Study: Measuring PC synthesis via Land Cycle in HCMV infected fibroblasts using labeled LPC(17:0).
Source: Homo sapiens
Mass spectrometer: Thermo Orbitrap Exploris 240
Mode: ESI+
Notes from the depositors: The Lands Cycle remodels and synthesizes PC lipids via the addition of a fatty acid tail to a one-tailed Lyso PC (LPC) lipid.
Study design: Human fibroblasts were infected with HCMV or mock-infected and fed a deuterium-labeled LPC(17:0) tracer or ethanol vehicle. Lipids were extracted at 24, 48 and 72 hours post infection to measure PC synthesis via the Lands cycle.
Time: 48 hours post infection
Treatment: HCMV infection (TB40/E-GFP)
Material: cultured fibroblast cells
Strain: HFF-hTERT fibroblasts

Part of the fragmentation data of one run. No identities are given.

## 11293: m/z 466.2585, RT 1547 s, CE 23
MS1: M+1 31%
120.140:100 293.691:97 60.092:97 73.087:97

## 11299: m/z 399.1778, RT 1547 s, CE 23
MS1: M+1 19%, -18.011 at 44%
399.178:100 335.400:3 78.963:3 50.071:3 293.061:2 77.932:2

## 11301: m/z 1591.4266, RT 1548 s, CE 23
228.966:100 1424.212:21 817.157:21 219.590:18 748.727:18 540.472:17 309.455:17 260.335:17 318.403:17

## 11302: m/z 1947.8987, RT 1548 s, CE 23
1360.087:100 947.384:65 161.177:63 341.678:60

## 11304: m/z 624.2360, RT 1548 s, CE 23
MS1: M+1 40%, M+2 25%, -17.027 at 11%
413.221:100 228.964:93 493.173:88 138.001:82 542.643:77

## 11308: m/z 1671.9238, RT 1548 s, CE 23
202.089:100 402.618:74 623.784:67 455.391:64 1004.519:64 238.532:63 335.532:61 585.787:61 599.786:60 414.751:60

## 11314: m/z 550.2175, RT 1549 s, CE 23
518.500:100 190.891:92 130.160:91 125.119:87 76.013:83 463.829:83 402.121:79

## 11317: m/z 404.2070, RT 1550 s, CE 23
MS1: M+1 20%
88.978:100 183.922:77 137.144:76 333.059:75 166.067:62

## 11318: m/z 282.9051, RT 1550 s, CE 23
102.058:100 121.918:95 120.010:90 166.207:87 153.902:85 75.872:83 61.958:78

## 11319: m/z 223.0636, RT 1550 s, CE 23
223.064:100 202.089:30 181.122:15 57.961:15

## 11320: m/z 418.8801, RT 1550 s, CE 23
228.968:100 83.932:95 98.005:93 217.078:92 195.188:89 67.015:86 68.984:84

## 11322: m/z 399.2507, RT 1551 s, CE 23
228.961:100 88.978:68 347.862:57 75.973:54 110.073:51 123.069:50 56.925:45

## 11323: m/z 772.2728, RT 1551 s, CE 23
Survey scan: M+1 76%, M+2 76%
482.056:100 228.966:98 401.037:90 535.000:88 179.964:85 624.465:83 272.952:83 726.095:76 170.024:75

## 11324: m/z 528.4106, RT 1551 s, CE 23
228.970:100 272.112:22 66.095:22 127.970:21 94.089:21 142.143:20

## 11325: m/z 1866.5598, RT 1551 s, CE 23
228.967:100 1263.940:23 1038.096:22 624.309:21 734.776:21 974.273:21 678.970:18 550.249:18 228.444:18 308.790:18

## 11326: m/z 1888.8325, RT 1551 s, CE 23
240.838:100 340.954:90 1184.047:83 464.738:80 429.921:76 258.571:75 452.813:74 499.119:73 184.726:73

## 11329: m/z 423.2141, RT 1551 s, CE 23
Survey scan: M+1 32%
423.214:100 334.358:7 184.079:7 191.209:6 75.932:6 161.147:6

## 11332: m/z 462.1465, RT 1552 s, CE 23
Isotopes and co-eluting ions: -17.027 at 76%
62.896:100 420.783:94 293.319:90 92.164:82 81.383:82 203.423:82 92.479:82 76.674:79 360.509:79

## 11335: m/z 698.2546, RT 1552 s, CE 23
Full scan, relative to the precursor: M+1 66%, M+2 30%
295.103:100 689.644:77 160.101:75 671.888:73 297.102:65 248.975:64 285.712:63 135.162:62 275.164:59 436.738:58

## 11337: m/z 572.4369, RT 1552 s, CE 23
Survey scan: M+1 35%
228.972:100 108.196:39 133.533:37 111.041:35 73.810:34 64.164:33 217.282:31 218.986:31

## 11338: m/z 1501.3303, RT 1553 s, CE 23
1260.590:100 430.167:94 376.466:91 425.243:90 748.565:88 343.414:87 786.821:86 313.031:82 428.341:81 479.639:80

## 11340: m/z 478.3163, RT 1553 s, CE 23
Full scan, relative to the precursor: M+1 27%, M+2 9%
75.062:100 54.025:99 328.942:92 377.865:89 105.130:89 73.902:86 84.050:85

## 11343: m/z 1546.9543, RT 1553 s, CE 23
228.969:100 1188.086:34 202.089:34 211.353:31 442.367:30 272.476:26 348.725:23

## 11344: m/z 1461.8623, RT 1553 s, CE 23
202.078:100 515.903:20 319.391:19 243.048:18 386.823:17 228.908:17 562.301:16

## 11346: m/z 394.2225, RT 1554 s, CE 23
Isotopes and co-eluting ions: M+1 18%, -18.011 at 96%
202.078:100 313.877:21 162.935:18 169.112:18 288.866:17 56.071:16

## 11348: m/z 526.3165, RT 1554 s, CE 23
202.078:100 139.204:18 258.635:18 57.132:18 448.277:17 65.154:16 149.362:16

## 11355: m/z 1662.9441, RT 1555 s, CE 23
202.077:100 711.598:25 452.702:23 872.660:22 449.419:21 1291.563:21 246.037:20 365.491:20 238.566:19 491.838:19

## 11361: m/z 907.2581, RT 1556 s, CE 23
202.078:100 430.090:26 746.580:23 743.297:20 391.823:19 228.964:19 600.705:19 820.462:19

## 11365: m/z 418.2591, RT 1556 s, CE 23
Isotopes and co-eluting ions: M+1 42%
88.978:100 304.298:98 192.472:90 78.038:86 50.831:84 52.743:82 55.213:79 83.856:78

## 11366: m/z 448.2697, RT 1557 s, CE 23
141.187:100 448.265:98 176.881:97 121.836:88 181.163:87 183.958:85 51.896:76

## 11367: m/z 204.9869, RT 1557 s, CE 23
204.987:100 88.978:22 97.927:13 127.072:11 181.153:10

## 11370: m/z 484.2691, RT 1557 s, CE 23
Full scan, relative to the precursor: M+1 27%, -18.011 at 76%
484.274:100 454.953:74 115.964:68 457.687:62 114.051:57 151.952:55 327.013:55

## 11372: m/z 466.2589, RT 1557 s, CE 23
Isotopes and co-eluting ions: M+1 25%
114.009:100 155.819:90 272.063:90 226.859:89 129.902:88 53.902:88 176.203:88 209.259:79

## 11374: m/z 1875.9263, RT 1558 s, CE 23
1501.951:100 1117.408:96 477.046:94 234.814:90 260.188:86 184.699:84 248.447:81

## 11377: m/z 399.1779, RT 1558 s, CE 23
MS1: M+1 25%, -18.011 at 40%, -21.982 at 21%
399.178:100 183.876:3 203.981:2 77.915:2

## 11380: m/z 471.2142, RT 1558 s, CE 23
471.215:100 181.823:17 81.098:16 257.309:16 224.945:15 464.146:15 129.139:14

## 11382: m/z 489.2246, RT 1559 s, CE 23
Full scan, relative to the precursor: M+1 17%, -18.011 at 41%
489.225:100 228.967:7 118.152:5 293.076:5 272.754:5 474.442:5 356.095:5 288.353:5 353.319:5 73.883:5

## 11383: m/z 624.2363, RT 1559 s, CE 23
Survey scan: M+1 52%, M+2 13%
157.161:100 484.585:97 228.969:94 413.707:87 82.051:76 128.844:75 121.917:74

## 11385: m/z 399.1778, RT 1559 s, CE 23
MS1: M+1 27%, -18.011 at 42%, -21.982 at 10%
228.960:100 202.089:77 228.975:68 171.160:45 103.128:40 268.920:37 222.102:37 149.116:37 395.107:36

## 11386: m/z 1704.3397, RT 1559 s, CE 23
729.439:100 988.221:99 1100.977:95 488.613:95 236.783:89 268.330:88 428.458:81

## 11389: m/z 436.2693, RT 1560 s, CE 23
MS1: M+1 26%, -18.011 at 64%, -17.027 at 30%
125.925:100 208.029:98 220.844:98 365.386:89 50.954:79

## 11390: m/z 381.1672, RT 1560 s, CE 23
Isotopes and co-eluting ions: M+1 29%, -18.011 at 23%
381.167:100 88.620:7 179.487:6 74.556:6 115.045:6 61.048:6 75.688:6 313.628:6

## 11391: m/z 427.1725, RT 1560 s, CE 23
427.173:100 228.966:30 235.243:24 116.002:19 377.729:19 326.371:18

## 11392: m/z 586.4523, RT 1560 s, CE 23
133.086:100 397.798:78 356.682:78 192.907:77 84.997:77 168.071:73 288.942:67

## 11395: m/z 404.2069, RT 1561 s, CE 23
362.431:100 69.008:99 57.982:97 200.789:95

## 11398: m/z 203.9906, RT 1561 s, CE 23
203.990:100 53.072:16 112.138:15 200.003:14

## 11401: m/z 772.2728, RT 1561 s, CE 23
228.968:100 95.027:94 107.967:92 93.439:89 91.512:86 127.619:78 97.155:74 260.661:72

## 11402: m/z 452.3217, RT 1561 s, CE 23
228.966:100 127.853:21 234.222:20 296.791:19 125.926:19 167.180:18 106.971:17

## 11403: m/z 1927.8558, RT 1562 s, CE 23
228.966:100 202.089:35 1396.680:30 697.076:26 335.040:26 533.346:24 350.947:24 1038.338:23 558.714:22 493.491:22

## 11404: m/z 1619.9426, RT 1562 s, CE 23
202.089:100 870.478:81 326.279:61 553.094:59 365.002:55 214.690:54 388.137:49

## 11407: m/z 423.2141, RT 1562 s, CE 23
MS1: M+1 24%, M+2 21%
423.214:100 202.089:9 124.056:6 293.912:5

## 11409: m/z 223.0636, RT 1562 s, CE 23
223.063:100 202.089:32 121.999:18 78.897:17 76.902:16

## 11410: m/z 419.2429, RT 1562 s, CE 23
111.887:100 361.263:95 361.233:92 157.111:91 58.888:89 120.159:86

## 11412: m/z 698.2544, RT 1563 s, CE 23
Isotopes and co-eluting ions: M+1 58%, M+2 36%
88.978:100 221.083:84 226.802:81 568.230:80

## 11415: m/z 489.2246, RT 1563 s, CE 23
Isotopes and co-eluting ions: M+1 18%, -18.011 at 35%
296.311:100 228.966:97 69.576:82 60.509:81 134.563:76 380.530:73 129.246:69 122.027:69

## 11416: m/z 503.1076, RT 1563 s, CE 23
299.062:100 415.037:81 281.052:75 202.089:75 167.056:63 103.861:46 253.985:41 149.045:38 276.200:38 345.872:36

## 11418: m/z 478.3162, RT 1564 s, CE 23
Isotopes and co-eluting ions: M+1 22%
88.978:100 84.886:81 85.027:78 85.089:74 218.180:73 430.344:72 178.012:69

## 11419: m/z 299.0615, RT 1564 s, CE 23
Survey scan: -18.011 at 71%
228.970:100 225.128:90 72.014:43 111.993:42

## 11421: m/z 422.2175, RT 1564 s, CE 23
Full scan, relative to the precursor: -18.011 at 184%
228.971:100 88.978:37 83.099:27 301.191:25 370.139:24

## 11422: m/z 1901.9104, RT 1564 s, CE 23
202.089:100 582.931:61 1759.985:59 1177.538:58 1194.780:55 821.099:54 1784.110:53 218.196:52 1164.410:51 441.964:51

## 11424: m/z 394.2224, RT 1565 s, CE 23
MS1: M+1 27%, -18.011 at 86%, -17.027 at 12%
163.913:100 54.929:99 93.035:95 278.330:88 280.773:84 285.103:84 140.889:79

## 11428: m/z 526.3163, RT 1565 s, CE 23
469.215:100 134.169:99 118.982:91 170.069:88 519.998:88 117.002:88 330.978:83 70.883:79 102.932:76

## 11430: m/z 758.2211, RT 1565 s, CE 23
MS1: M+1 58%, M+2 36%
299.061:100 429.089:77 503.107:50 415.037:47 355.069:46 359.028:45 281.051:37 239.095:21 221.085:19 149.045:13

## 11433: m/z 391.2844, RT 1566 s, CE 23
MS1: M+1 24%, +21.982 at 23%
274.013:100 93.102:97 57.012:95 244.088:88

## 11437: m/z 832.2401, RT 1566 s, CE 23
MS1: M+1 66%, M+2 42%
355.070:100 299.062:27 239.095:15 429.088:14 202.089:13 281.052:11 307.089:8 583.726:8 91.045:8 591.687:8

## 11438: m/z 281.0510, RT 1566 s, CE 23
281.052:100 168.059:35 69.992:34 192.814:30

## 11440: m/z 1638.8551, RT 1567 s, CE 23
202.089:100 159.776:59 323.676:58 1249.008:56 220.785:52 223.510:47

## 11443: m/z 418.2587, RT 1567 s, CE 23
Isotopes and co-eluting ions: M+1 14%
202.089:100 88.978:77 228.970:66 197.937:64 203.104:60 404.093:53 145.189:48

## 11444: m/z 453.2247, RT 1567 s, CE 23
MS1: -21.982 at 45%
453.224:100 80.933:34 137.081:33 361.814:33 56.989:32 408.429:32 445.249:29

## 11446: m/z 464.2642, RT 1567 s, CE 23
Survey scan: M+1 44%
88.011:100 109.101:88 86.009:83 403.213:83

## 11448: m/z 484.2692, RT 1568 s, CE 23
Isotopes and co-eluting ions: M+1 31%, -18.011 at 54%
484.275:100 60.980:34 61.028:30 228.866:29 162.094:27 414.903:26 79.918:25 90.011:25 53.999:24 142.048:23

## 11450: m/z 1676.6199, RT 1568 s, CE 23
202.089:100 1176.445:64 716.567:63 1163.438:59 640.261:56 269.713:55 842.992:55 185.792:53 340.929:52 570.940:51

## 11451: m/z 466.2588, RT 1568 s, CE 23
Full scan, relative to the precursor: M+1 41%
228.962:100 422.051:25 269.028:24 426.983:22 127.027:22 155.199:21 132.000:19

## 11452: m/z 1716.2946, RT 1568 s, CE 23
1105.207:100 1230.715:96 534.772:92 214.827:90 371.325:89 314.163:86 357.259:84 859.967:84 572.938:84 270.047:80

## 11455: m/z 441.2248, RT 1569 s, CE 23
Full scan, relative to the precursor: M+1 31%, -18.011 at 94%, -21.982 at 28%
441.224:100 202.089:7 236.116:4 285.055:4 80.113:4 312.974:4 206.946:4

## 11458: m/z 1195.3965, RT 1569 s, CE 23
202.078:100 232.974:19 250.032:19 526.101:19 973.122:18 470.926:18 160.142:15

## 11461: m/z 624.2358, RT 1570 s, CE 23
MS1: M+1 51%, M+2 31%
202.078:100 614.091:20 228.970:19 223.044:19 405.182:18 360.111:17 75.048:16

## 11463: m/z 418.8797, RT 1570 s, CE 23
202.078:100 415.708:16 203.082:15 92.922:15 378.175:13

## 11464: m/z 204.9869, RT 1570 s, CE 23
204.987:100 202.078:72 88.978:17 103.061:12 112.966:12

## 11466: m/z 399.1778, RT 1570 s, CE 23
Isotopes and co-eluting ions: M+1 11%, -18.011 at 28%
399.178:100 202.078:13 123.005:3 129.160:2 71.892:2 359.992:2 65.065:2 128.892:2 108.909:2

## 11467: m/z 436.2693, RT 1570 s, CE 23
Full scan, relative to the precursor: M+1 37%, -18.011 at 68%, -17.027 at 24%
202.078:100 203.083:21 144.105:20 68.017:19 98.136:18 279.351:17 261.805:17

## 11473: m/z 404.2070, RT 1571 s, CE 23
202.078:100 147.040:18 110.932:16 203.873:15 147.051:15 126.122:15

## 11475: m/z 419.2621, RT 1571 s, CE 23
202.078:100 228.972:36 228.960:25 203.083:23 100.078:19

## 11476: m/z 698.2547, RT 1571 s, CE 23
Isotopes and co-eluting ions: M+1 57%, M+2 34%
202.078:100 130.915:19 674.136:19 87.110:17 88.979:15

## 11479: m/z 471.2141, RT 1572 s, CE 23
471.213:100 261.290:14 448.979:14 295.293:13 310.337:13 50.950:12

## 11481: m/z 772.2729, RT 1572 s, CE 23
424.019:100 175.009:100 428.955:94 82.881:93 348.240:93 375.862:91

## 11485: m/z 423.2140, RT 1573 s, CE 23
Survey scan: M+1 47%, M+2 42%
423.214:100 74.057:5 389.199:5 412.774:4 364.678:4 74.045:4

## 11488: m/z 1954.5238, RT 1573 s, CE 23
202.066:100 1843.571:52 424.402:43 339.006:39 233.912:38

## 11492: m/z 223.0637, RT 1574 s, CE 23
223.064:100 146.045:15 174.858:15 193.205:14

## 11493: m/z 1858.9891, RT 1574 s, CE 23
626.962:100 1288.114:95 228.970:93 263.578:92 445.385:89 955.898:89 1138.659:88 202.938:85 1421.818:85 255.797:83

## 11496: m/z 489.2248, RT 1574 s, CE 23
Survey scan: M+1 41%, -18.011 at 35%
489.225:100 228.961:17 418.996:8 126.899:6 172.208:6 209.212:6 334.977:6 284.959:5 127.843:5 403.485:5

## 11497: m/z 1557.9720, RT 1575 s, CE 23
228.968:100 802.520:89 584.527:86 677.056:78 166.667:76 509.708:75 299.624:73 255.167:70 287.345:69 230.393:67

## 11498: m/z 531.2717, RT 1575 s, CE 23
531.269:100 228.961:77 228.976:30 454.078:19 463.116:18 253.857:16

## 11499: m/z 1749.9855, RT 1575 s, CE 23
598.137:100 929.525:86

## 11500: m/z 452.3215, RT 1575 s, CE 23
280.170:100 207.783:90 197.844:88 258.189:83 212.256:80 128.130:80 428.720:80 273.827:79 142.823:77 125.071:74

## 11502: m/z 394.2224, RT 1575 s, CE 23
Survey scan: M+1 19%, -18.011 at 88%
99.911:100 162.026:98 342.804:90 70.918:90 66.959:84

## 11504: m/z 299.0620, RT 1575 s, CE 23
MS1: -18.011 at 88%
225.128:100 299.061:46 171.006:41 226.096:40 97.136:38

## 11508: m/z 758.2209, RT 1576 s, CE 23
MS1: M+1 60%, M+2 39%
299.062:100 429.088:70 503.108:56 281.051:47 355.069:40 415.036:38 359.029:24 221.084:19 239.096:18 225.044:11

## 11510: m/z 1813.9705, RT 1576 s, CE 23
228.960:100 228.975:58 202.089:50 638.873:42 494.663:38 426.591:38 314.455:35 285.034:34 222.511:33 789.466:32

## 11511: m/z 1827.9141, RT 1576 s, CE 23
1798.738:100 838.753:97 228.964:95 553.578:95 361.568:83 168.353:80
